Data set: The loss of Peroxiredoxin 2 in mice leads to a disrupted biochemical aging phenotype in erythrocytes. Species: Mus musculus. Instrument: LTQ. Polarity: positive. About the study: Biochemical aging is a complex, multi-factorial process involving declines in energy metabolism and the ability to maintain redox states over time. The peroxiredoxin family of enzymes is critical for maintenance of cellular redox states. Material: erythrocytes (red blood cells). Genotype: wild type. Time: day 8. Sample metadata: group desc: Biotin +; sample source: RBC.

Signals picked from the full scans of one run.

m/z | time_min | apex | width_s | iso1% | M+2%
498.7 | 0.60 | 2.9e4 | 4 | - | -
418.4 | 0.60 | 1.8e4 | 5 | - | -
922.6 | 0.60 | 8.0e3 | 3 | - | -
651.6 | 0.60 | 7.6e3 | 3 | - | -
780.5 | 0.60 | 6.9e3 | 3 | - | -
786.6 | 0.61 | 2.5e4 | 4 | - | -
433.2 | 0.61 | 2.3e4 | 5 | - | -
479.8 | 0.61 | 1.5e4 | 4 | - | -
516.7 | 0.61 | 1.4e4 | 4 | - | -
464.8 | 0.62 | 3.2e4 | 4 | - | -
173.1 | 0.62 | 2.7e4 | 12 | - | -
854.5 | 0.62 | 2.2e4 | 4 | - | -
463.8 | 0.62 | 2.2e4 | 3 | - | -
192.1 | 0.62 | 2.1e4 | 4 | - | -
736.6 | 0.62 | 1.6e4 | 3 | - | -
239.1 | 0.62 | 1.5e4 | 6 | - | -
584.7 | 0.62 | 1.2e4 | 5 | - | -
741.5 | 0.62 | 9.0e3 | 4 | - | -
734.5 | 0.62 | 6.6e4 | 4 | - | -
564.6 | 0.62 | 4.4e4 | 3 | - | -
798.4 | 0.62 | 3.7e4 | 3 | 25 | -
290.8 | 0.62 | 2.6e4 | 3 | - | -
208.2 | 0.62 | 2.2e4 | 5 | - | -
512.7 | 0.62 | 2.2e4 | 3 | - | -
936.6 | 0.62 | 1.6e4 | 3 | - | -
887.6 | 0.62 | 1.4e4 | 3 | 81 | -
950.4 | 0.62 | 1.1e4 | 2 | - | -
160.1 | 0.62 | 1.0e4 | 6 | - | -
882.5 | 0.62 | 1.0e4 | 3 | - | -
912.5 | 0.62 | 9.4e3 | 2 | - | -
956.4 | 0.62 | 8.4e3 | 2 | - | -
834.5 | 0.63 | 7.0e4 | 3 | 31 | -
578.5 | 0.63 | 5.1e4 | 3 | - | -
802.6 | 0.63 | 4.9e4 | 4 | 19 | 23
480.7 | 0.63 | 4.0e4 | 3 | - | -
718.6 | 0.63 | 3.9e4 | 4 | 26 | -
752.6 | 0.63 | 3.6e4 | 3 | 35 | -
344.8 | 0.63 | 3.6e4 | 4 | - | -
510.6 | 0.63 | 3.3e4 | 3 | - | -
634.7 | 0.63 | 2.3e4 | 4 | - | -
